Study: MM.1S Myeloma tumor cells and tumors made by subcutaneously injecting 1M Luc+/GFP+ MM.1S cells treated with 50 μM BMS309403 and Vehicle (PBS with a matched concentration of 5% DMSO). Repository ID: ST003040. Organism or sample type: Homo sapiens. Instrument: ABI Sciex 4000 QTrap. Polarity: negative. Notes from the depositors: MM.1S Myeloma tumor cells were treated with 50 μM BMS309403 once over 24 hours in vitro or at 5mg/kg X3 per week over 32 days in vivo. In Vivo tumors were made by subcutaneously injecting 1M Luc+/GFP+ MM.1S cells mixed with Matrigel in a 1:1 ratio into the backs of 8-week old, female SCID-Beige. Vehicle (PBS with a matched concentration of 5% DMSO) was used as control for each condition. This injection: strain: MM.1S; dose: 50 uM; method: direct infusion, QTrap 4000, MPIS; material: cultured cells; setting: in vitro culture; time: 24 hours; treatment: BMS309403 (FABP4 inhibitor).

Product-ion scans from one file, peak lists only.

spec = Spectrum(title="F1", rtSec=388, ms2=[(583.000,1000)])

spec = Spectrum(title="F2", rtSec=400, ms2=[(825.800,500),(827.000,500),(831.000,500),(832.700,500),(836.400,1000),(844.800,500),(851.800,500),(859.400,500),(860.400,500)])

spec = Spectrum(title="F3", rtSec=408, ms2=[(511.800,1000)])

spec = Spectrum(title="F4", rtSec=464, ms2=[(409.200,375),(419.800,1000),(421.600,1000)])

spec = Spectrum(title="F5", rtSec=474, ms2=[(463.600,1000),(742.600,1000)])

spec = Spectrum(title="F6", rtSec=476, ms2=[(693.800,1000)])

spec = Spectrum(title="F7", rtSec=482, ms2=[(709.800,167),(874.600,1000)])

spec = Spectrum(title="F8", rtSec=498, ms2=[(810.400,1000)])

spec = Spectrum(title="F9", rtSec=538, ms2=[(520.200,1000)])

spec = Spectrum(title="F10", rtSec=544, ms2=[(774.200,1000)])

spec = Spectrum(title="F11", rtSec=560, ms2=[(738.000,500),(745.400,500),(777.600,1000)])

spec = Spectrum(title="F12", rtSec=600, ms2=[(402.000,200),(403.000,133),(403.600,67),(411.800,1000),(417.800,533)])

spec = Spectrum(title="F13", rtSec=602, ms2=[(429.600,1000)])

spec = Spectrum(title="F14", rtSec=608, ms2=[(485.800,1000)])

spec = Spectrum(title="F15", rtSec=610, ms2=[(602.600,1000)])

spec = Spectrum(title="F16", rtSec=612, ms2=[(634.800,1000)])

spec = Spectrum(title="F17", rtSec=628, ms2=[(671.200,500),(679.000,500),(680.200,1000),(680.800,500),(681.000,500),(681.200,500),(689.600,500)])

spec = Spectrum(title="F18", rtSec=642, ms2=[(702.600,1000)])

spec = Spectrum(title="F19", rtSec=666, ms2=[(812.000,1000)])

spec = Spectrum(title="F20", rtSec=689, ms2=[(788.400,1000),(805.400,1000)])
